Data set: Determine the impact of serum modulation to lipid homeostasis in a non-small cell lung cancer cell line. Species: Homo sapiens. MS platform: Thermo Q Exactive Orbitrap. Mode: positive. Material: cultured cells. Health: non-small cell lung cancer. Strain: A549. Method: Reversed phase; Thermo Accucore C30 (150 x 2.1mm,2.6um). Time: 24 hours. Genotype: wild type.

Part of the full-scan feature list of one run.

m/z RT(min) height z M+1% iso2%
356.347 20.64 1.3e5 - - -
598.588 20.64 1.3e5 - - -
819.712 20.64 1.3e5 - - -
666.640 20.64 1.2e5 - - -
540.534 20.64 1.2e5 - - -
588.554 20.64 1.1e5 - - -
643.597 20.65 1.1e6 1 37 63
643.669 20.65 1.1e6 1 35 -
631.629 20.65 1.0e6 1 36 -
580.618 20.65 9.4e5 1 35 -
629.622 20.65 8.7e5 - - -
645.676 20.65 8.6e5 1 26 -
633.636 20.65 8.5e5 1 29 65
584.632 20.65 8.4e5 1 27 -
653.631 20.65 7.9e5 1 51 -
578.611 20.65 7.2e5 1 45 -
342.299 20.65 6.5e5 1 16 -
661.658 20.65 6.4e5 1 31 53
570.584 20.65 6.0e5 1 43 -
627.615 20.65 5.7e5 1 56 -
574.598 20.65 5.1e5 1 39 -
619.527 20.65 4.4e5 1 37 -
651.624 20.65 4.3e5 1 65 -
324.310 20.65 3.9e5 1 34 -
640.586 20.65 3.8e5 1 41 -
577.566 20.65 3.8e5 - - -
665.671 20.65 3.7e5 1 54 -
344.315 20.65 3.7e5 - - -
617.581 20.65 3.5e5 - - -
601.658 20.65 3.4e5 - - -
625.608 20.65 3.3e5 - - -
600.594 20.65 2.9e5 - - -
595.638 20.65 2.9e5 1 40 -
562.609 20.65 2.8e5 - - -
360.368 20.65 2.7e5 - - -
636.584 20.65 2.7e5 - - -
341.305 20.65 2.6e5 - - -
634.577 20.65 2.6e5 1 47 -
589.618 20.65 2.4e5 - - -
596.580 20.65 2.1e5 - - -
603.665 20.65 2.1e5 - - -
647.610 20.65 2.0e5 - - -
994.329 20.65 2.0e5 1 84 82
588.645 20.65 2.0e5 - - -
841.737 20.65 2.0e5 - - -
591.624 20.65 1.9e5 - - -
550.568 20.65 1.8e5 - - -
646.618 20.65 1.7e5 - - -
581.551 20.65 1.7e5 - - -
608.632 20.65 1.5e5 - - -
642.605 20.65 1.5e5 - - -
568.626 20.65 1.5e5 - - -
620.601 20.65 1.5e5 - - -
624.616 20.65 1.5e5 - - -
632.571 20.65 1.4e5 - - -
623.600 20.65 1.4e5 - - -
564.566 20.65 1.4e5 - - -
598.576 20.65 1.1e5 - - -
656.582 20.66 7.4e5 1 44 26
667.677 20.66 5.2e5 1 45 105
671.691 20.66 4.8e5 1 37 74
358.362 20.66 3.3e5 - - -
662.600 20.66 3.1e5 1 49 -
664.607 20.66 2.9e5 - - -
537.572 20.66 2.7e5 - - -
648.553 20.66 2.5e5 1 41 -
626.610 20.66 2.2e5 - - -
552.575 20.66 2.1e5 1 49 -
675.704 20.66 2.0e5 - - -
590.560 20.66 2.0e5 - - -
649.617 20.66 1.9e5 1 52 -
622.608 20.66 1.8e5 - - -
608.561 20.66 1.7e5 - - -
346.321 20.66 1.7e5 - - -
660.593 20.67 2.6e5 1 58 -
619.650 20.67 2.1e5 1 46 -
693.628 20.67 1.6e5 1 61 -
650.560 20.67 1.6e5 - - -
666.615 20.67 1.3e5 - - -
654.667 20.68 8.4e5 - - -
636.657 20.68 2.8e5 - - -
676.648 20.68 2.8e5 - - -
747.608 20.69 1.1e5 - - -
800.654 20.70 4.1e5 - - -
652.642 20.70 4.0e5 1 26 -
662.676 20.70 2.8e5 1 53 106
666.689 20.70 2.3e5 - - -
658.663 20.70 1.8e5 - - -
630.621 20.71 5.7e5 - - -
670.611 20.71 4.1e5 - - -
660.669 20.71 2.6e5 - - -
654.650 20.71 2.1e5 - - -
668.696 20.71 1.7e5 - - -
672.618 20.72 1.4e5 - - -
828.649 20.73 1.7e5 - - -
578.570 20.75 1.6e5 - - -
940.852 20.76 1.3e5 1 70 -
945.808 20.77 1.1e5 - - -
417.730 20.78 2.2e5 - - -
801.657 20.78 1.8e5 - - -
952.774 20.80 4.0e5 2 134 -
952.273 20.80 1.8e5 - - -
812.699 20.81 7.1e5 1 40 -
823.736 20.81 1.3e5 - - -
622.614 20.82 3.3e5 1 48 -
834.679 20.82 2.2e5 1 45 -
840.695 20.82 1.6e5 - - -
503.493 20.85 3.3e5 - - -
805.678 20.85 1.4e5 1 55 -
863.698 20.87 1.7e5 - - -
903.733 20.87 1.4e5 - - -
857.722 20.90 2.4e5 1 81 -
855.715 20.90 1.9e5 - - -
902.730 20.90 1.3e5 - - -
522.561 20.90 1.2e5 - - -
846.674 20.90 1.2e5 - - -
873.704 20.91 9.0e5 1 76 83
879.724 20.91 5.1e5 1 51 56
897.714 20.91 1.6e5 - - -
938.838 20.91 1.6e5 1 55 -
852.706 20.91 1.4e5 - - -
807.685 20.91 1.1e5 - - -
852.648 20.92 2.8e5 1 78 52
846.685 20.92 1.6e5 - - -
870.694 20.93 8.5e5 1 57 45
887.751 20.93 3.8e5 1 74 97
861.735 20.93 3.7e5 1 65 -
891.764 20.93 3.5e5 1 58 67
885.744 20.93 3.2e5 1 83 -
846.803 20.93 3.1e5 - - -
865.749 20.93 2.8e5 1 49 65
848.691 20.93 2.8e5 - - -
849.695 20.93 2.8e5 1 78 97
1068.347 20.93 1.6e5 - - -
900.723 20.93 1.6e5 - - -
869.763 20.93 1.2e5 - - -
849.722 20.93 1.1e5 - - -
823.726 20.94 1.1e6 1 49 100
838.685 20.94 1.1e6 1 43 -
802.669 20.94 8.6e5 1 51 21
877.717 20.94 6.7e5 1 57 -
839.779 20.94 5.4e5 1 52 108
847.806 20.94 5.0e5 1 54 -
844.678 20.94 4.2e5 - - -
844.796 20.94 3.5e5 - - -
852.683 20.94 2.6e5 1 64 -
883.738 20.94 2.6e5 1 74 -
896.710 20.94 2.5e5 - - -
776.654 20.94 2.1e5 - - -
864.745 20.94 2.0e5 - - -
1069.347 20.94 1.9e5 1 84 56
853.709 20.94 1.9e5 1 83 -
895.778 20.94 1.4e5 - - -
847.715 20.94 1.2e5 - - -
905.740 20.94 1.1e5 1 71 -
650.634 20.95 1.6e5 - - -
855.742 20.95 1.3e5 - - -
670.611 20.95 1.2e5 - - -
859.729 20.96 3.4e5 1 79 -
648.628 20.96 3.1e5 - - -
989.282 20.96 2.8e5 2 185 -
899.720 20.96 1.8e5 - - -
851.729 20.96 1.6e5 1 48 92
895.640 20.96 1.5e5 - - -
652.641 20.96 1.2e5 - - -
848.724 20.96 1.1e5 - - -
822.722 20.97 8.6e5 - - -
843.793 20.97 6.2e5 - - -
845.799 20.97 6.1e5 - - -
863.742 20.97 4.2e5 - - -
847.688 20.97 2.7e5 - - -
778.801 20.97 2.2e5 1 63 -
992.780 20.97 1.4e5 2 84 -
898.717 20.97 1.3e5 - - -
477.464 20.97 1.3e5 - - -
841.694 20.97 1.3e5 - - -
744.591 20.97 1.3e5 - - -
550.629 20.97 1.2e5 - - -
526.501 20.98 4.0e5 1 36 -
849.813 20.98 3.4e5 1 45 66
510.478 20.98 3.1e5 - - -
845.682 20.98 2.3e5 - - -
901.727 20.98 1.6e5 - - -
355.368 20.98 1.1e5 - - -
802.634 20.99 2.3e5 1 58 -
845.709 20.99 1.4e5 - - -
843.701 20.99 1.1e5 - - -
509.475 21.01 9.3e5 - - -
533.540 21.01 5.5e5 1 33 -
768.671 21.01 3.8e5 1 54 -
637.623 21.01 1.4e5 - - -
624.629 21.02 1.3e5 - - -
822.673 21.03 2.4e5 - - -
823.677 21.06 1.3e5 - - -
748.790 21.10 2.9e5 1 50 -
1026.291 21.10 2.2e5 2 196 -
682.692 21.11 1.1e5 1 50 -
686.706 21.12 1.3e5 - - -
670.652 21.12 1.1e5 - - -
666.640 21.13 3.2e5 1 44 -
